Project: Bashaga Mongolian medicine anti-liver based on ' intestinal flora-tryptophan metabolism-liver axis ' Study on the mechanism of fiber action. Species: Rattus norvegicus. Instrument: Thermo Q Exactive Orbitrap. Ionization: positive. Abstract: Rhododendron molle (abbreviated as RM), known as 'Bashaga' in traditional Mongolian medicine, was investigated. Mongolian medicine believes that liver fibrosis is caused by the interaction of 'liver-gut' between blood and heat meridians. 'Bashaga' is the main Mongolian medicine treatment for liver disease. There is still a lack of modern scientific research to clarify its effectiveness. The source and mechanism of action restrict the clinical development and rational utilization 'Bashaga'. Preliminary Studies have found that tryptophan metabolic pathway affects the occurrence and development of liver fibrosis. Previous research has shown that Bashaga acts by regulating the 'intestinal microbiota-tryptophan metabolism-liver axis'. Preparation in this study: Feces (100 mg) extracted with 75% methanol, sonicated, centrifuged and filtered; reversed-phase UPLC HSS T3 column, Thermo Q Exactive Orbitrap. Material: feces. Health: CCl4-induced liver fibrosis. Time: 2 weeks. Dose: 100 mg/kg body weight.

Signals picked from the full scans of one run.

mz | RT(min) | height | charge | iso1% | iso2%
459.347 | 8.07 | 1.7e6 | 1 | 35 | -
468.368 | 8.07 | 1.5e6 | 1 | 33 | -
293.247 | 8.07 | 1.2e6 | 1 | 22 | -
454.389 | 8.07 | 8.1e5 | - | - | -
556.369 | 8.07 | 2.5e5 | - | - | -
387.289 | 8.10 | 1.1e6 | - | - | -
467.315 | 8.10 | 7.3e5 | - | - | -
485.325 | 8.10 | 6.9e5 | - | - | -
455.351 | 8.10 | 6.5e5 | 1 | 33 | -
369.279 | 8.10 | 5.6e5 | - | - | -
626.366 | 8.10 | 3.0e5 | - | - | -
369.315 | 8.10 | 2.2e5 | - | - | -
581.438 | 8.10 | 2.0e5 | - | - | -
427.284 | 8.10 | 1.7e5 | - | - | -
398.313 | 8.10 | 1.6e5 | - | - | -
354.271 | 8.10 | 1.5e5 | - | - | -
417.336 | 8.14 | 8.0e5 | - | - | -
421.310 | 8.14 | 6.6e5 | - | - | -
502.290 | 8.14 | 6.5e5 | - | - | -
222.098 | 8.14 | 5.8e5 | - | - | -
481.329 | 8.14 | 4.2e5 | - | - | -
233.153 | 8.14 | 2.2e5 | - | - | -
431.278 | 8.14 | 1.8e5 | - | - | -
445.277 | 8.14 | 1.3e5 | - | - | -
295.263 | 8.18 | 3.8e5 | - | - | -
191.107 | 8.18 | 1.7e5 | - | - | -
355.263 | 8.21 | 1.5e6 | 1 | 25 | -
144.066 | 8.21 | 1.2e6 | - | - | -
460.279 | 8.21 | 1.0e6 | 1 | 21 | -
353.267 | 8.21 | 6.7e5 | - | - | -
543.291 | 8.21 | 6.3e5 | 1 | 34 | -
427.303 | 8.21 | 3.8e5 | - | - | -
565.273 | 8.21 | 3.2e5 | - | - | -
321.242 | 8.21 | 3.2e5 | - | - | -
441.336 | 8.25 | 1.8e6 | 1 | 29 | -
554.420 | 8.25 | 1.7e6 | 1 | 36 | -
271.226 | 8.25 | 1.4e6 | - | - | -
423.325 | 8.25 | 9.9e5 | - | - | -
501.303 | 8.25 | 7.0e5 | - | - | -
393.261 | 8.25 | 6.5e5 | - | - | -
441.373 | 8.25 | 6.3e5 | 1 | 39 | -
337.273 | 8.25 | 5.5e5 | - | - | -
225.221 | 8.25 | 4.9e5 | - | - | -
305.247 | 8.25 | 4.7e5 | - | - | -
659.353 | 8.25 | 4.3e5 | 1 | 36 | -
312.362 | 8.25 | 3.6e5 | - | - | -
473.308 | 8.25 | 3.5e5 | - | - | -
272.258 | 8.25 | 2.9e5 | - | - | -
219.138 | 8.25 | 2.5e5 | - | - | -
282.279 | 8.25 | 2.4e5 | - | - | -
475.341 | 8.25 | 2.2e5 | - | - | -
126.055 | 8.25 | 2.0e5 | - | - | -
211.111 | 8.25 | 1.9e5 | - | - | -
545.384 | 8.25 | 1.9e5 | - | - | -
323.257 | 8.25 | 1.8e5 | - | - | -
401.304 | 8.25 | 1.7e5 | - | - | -
330.300 | 8.25 | 1.5e5 | - | - | -
309.258 | 8.25 | 1.4e5 | - | - | -
237.221 | 8.29 | 6.5e5 | - | - | -
515.371 | 8.29 | 6.0e5 | - | - | -
255.232 | 8.29 | 5.6e5 | - | - | -
217.195 | 8.29 | 3.6e5 | - | - | -
347.258 | 8.29 | 3.5e5 | - | - | -
253.216 | 8.29 | 3.1e5 | - | - | -
405.300 | 8.29 | 2.4e5 | - | - | -
235.205 | 8.29 | 2.0e5 | - | - | -
315.230 | 8.29 | 1.3e5 | - | - | -
193.159 | 8.32 | 1.8e6 | - | - | -
189.164 | 8.32 | 1.5e6 | 1 | 14 | -
177.164 | 8.32 | 1.5e6 | 1 | 15 | -
204.138 | 8.32 | 1.4e6 | - | - | -
233.190 | 8.32 | 1.3e6 | - | - | -
391.336 | 8.32 | 1.0e6 | - | - | -
201.164 | 8.32 | 9.3e5 | - | - | -
215.179 | 8.32 | 9.2e5 | - | - | -
221.190 | 8.32 | 9.0e5 | - | - | -
187.148 | 8.32 | 8.7e5 | - | - | -
245.190 | 8.32 | 8.3e5 | - | - | -
544.337 | 8.32 | 8.1e5 | 1 | 35 | -
207.174 | 8.32 | 7.8e5 | - | - | -
133.101 | 8.32 | 6.8e5 | - | - | -
259.205 | 8.32 | 6.3e5 | - | - | -
313.252 | 8.32 | 5.2e5 | - | - | -
229.195 | 8.32 | 5.2e5 | - | - | -
163.148 | 8.32 | 5.2e5 | - | - | -
145.101 | 8.32 | 4.9e5 | - | - | -
247.205 | 8.32 | 4.7e5 | - | - | -
327.268 | 8.32 | 3.8e5 | - | - | -
485.361 | 8.32 | 3.8e5 | - | - | -
515.335 | 8.32 | 3.3e5 | - | - | -
195.174 | 8.32 | 2.2e5 | - | - | -
165.164 | 8.32 | 1.7e5 | - | - | -
203.143 | 8.32 | 1.7e5 | - | - | -
412.329 | 8.32 | 1.7e5 | - | - | -
139.112 | 8.32 | 1.6e5 | - | - | -
505.350 | 8.32 | 1.6e5 | - | - | -
299.258 | 8.36 | 1.8e6 | 1 | 20 | 17
407.330 | 8.36 | 1.7e6 | 1 | 34 | -
175.148 | 8.36 | 1.5e6 | - | - | -
359.294 | 8.36 | 1.3e6 | - | - | -
219.174 | 8.36 | 1.3e6 | - | - | -
221.153 | 8.36 | 1.0e6 | - | - | -
231.174 | 8.36 | 1.0e6 | - | - | -
487.340 | 8.36 | 9.9e5 | - | - | -
203.179 | 8.36 | 9.6e5 | - | - | -
337.237 | 8.36 | 8.2e5 | - | - | -
161.132 | 8.36 | 8.0e5 | - | - | -
360.310 | 8.36 | 6.6e5 | - | - | -
343.263 | 8.36 | 6.1e5 | - | - | -
147.117 | 8.36 | 5.9e5 | - | - | -
191.179 | 8.36 | 5.6e5 | - | - | -
159.117 | 8.36 | 5.5e5 | - | - | -
121.101 | 8.36 | 5.4e5 | - | - | -
119.086 | 8.36 | 5.4e5 | - | - | -
716.441 | 8.36 | 5.2e5 | 1 | 42 | -
173.133 | 8.36 | 5.0e5 | - | - | -
383.294 | 8.36 | 4.8e5 | - | - | -
447.347 | 8.36 | 4.4e5 | - | - | -
572.436 | 8.36 | 4.3e5 | - | - | -
320.104 | 8.36 | 3.3e5 | - | - | -
407.315 | 8.36 | 3.2e5 | - | - | -
247.169 | 8.36 | 3.0e5 | - | - | -
185.133 | 8.36 | 2.9e5 | - | - | -
702.462 | 8.36 | 2.9e5 | - | - | -
131.086 | 8.36 | 2.8e5 | - | - | -
471.293 | 8.36 | 2.6e5 | - | - | -
329.247 | 8.36 | 2.5e5 | - | - | -
205.195 | 8.36 | 2.5e5 | - | - | -
786.447 | 8.36 | 2.4e5 | - | - | -
177.127 | 8.36 | 2.3e5 | - | - | -
377.320 | 8.36 | 2.2e5 | - | - | -
217.159 | 8.36 | 2.1e5 | - | - | -
495.344 | 8.36 | 2.1e5 | - | - | -
453.298 | 8.36 | 1.9e5 | - | - | -
389.268 | 8.36 | 1.9e5 | - | - | -
105.070 | 8.36 | 1.9e5 | - | - | -
679.474 | 8.36 | 1.8e5 | - | - | -
427.207 | 8.36 | 1.4e5 | - | - | -
552.401 | 8.36 | 1.3e5 | - | - | -
295.227 | 8.39 | 1.4e6 | 1 | 19 | -
317.208 | 8.39 | 1.2e6 | - | - | -
399.362 | 8.39 | 7.7e5 | 1 | 33 | -
528.410 | 8.39 | 6.4e5 | - | - | -
179.143 | 8.39 | 5.7e5 | - | - | -
469.293 | 8.39 | 4.7e5 | - | - | -
312.253 | 8.39 | 4.0e5 | - | - | -
465.357 | 8.39 | 3.4e5 | - | - | -
418.298 | 8.39 | 3.2e5 | - | - | -
403.284 | 8.39 | 1.8e5 | - | - | -
301.216 | 8.39 | 1.4e5 | - | - | -
463.378 | 8.39 | 1.3e5 | - | - | -
482.361 | 8.43 | 1.2e6 | - | - | -
484.384 | 8.43 | 1.0e6 | - | - | -
608.431 | 8.43 | 7.3e5 | - | - | -
429.336 | 8.43 | 6.3e5 | 1 | 30 | -
265.180 | 8.43 | 3.1e5 | - | - | -
456.355 | 8.43 | 1.8e5 | - | - | -
504.339 | 8.43 | 1.4e5 | - | - | -
440.358 | 8.47 | 1.1e6 | - | - | -
377.268 | 8.47 | 3.9e5 | - | - | -
267.232 | 8.47 | 2.1e5 | - | - | -
441.300 | 8.50 | 1.6e6 | 1 | 32 | -
396.332 | 8.50 | 1.0e6 | - | - | -
455.315 | 8.50 | 9.0e5 | 1 | 28 | -
373.273 | 8.50 | 5.3e5 | 1 | 29 | -
471.345 | 8.50 | 4.4e5 | - | - | -
379.305 | 8.50 | 4.2e5 | - | - | -
413.266 | 8.50 | 3.3e5 | - | - | -
431.352 | 8.50 | 3.3e5 | - | - | -
130.164 | 8.50 | 2.3e5 | - | - | -
472.349 | 8.50 | 2.3e5 | - | - | -
400.329 | 8.50 | 1.4e5 | - | - | -
437.304 | 8.50 | 1.3e5 | - | - | -
330.264 | 8.54 | 1.3e6 | - | - | -
335.279 | 8.54 | 9.9e5 | - | - | -
439.320 | 8.54 | 8.1e5 | - | - | -
341.284 | 8.54 | 7.1e5 | - | - | -
313.235 | 8.54 | 6.5e5 | - | - | -
291.253 | 8.54 | 5.9e5 | - | - | -
357.261 | 8.54 | 5.4e5 | - | - | -
197.154 | 8.54 | 3.4e5 | - | - | -
466.331 | 8.54 | 3.2e5 | - | - | -
630.441 | 8.54 | 2.8e5 | - | - | -
425.378 | 8.54 | 2.7e5 | - | - | -
181.159 | 8.54 | 2.2e5 | - | - | -
185.154 | 8.54 | 2.2e5 | - | - | -
199.169 | 8.54 | 2.1e5 | - | - | -
169.122 | 8.54 | 1.8e5 | - | - | -
263.200 | 8.54 | 1.7e5 | - | - | -
355.177 | 8.58 | 1.5e6 | - | - | -
351.250 | 8.58 | 1.4e6 | 1 | 19 | -
357.173 | 8.58 | 5.9e5 | - | - | -
396.204 | 8.58 | 5.4e5 | - | - | -
469.330 | 8.58 | 5.2e5 | 1 | 40 | -
383.367 | 8.58 | 4.0e5 | - | - | -
353.177 | 8.58 | 3.0e5 | - | - | -
486.295 | 8.58 | 2.9e5 | - | - | -
165.127 | 8.58 | 2.6e5 | - | - | -
151.112 | 8.58 | 2.4e5 | - | - | -
225.185 | 8.58 | 2.4e5 | - | - | -
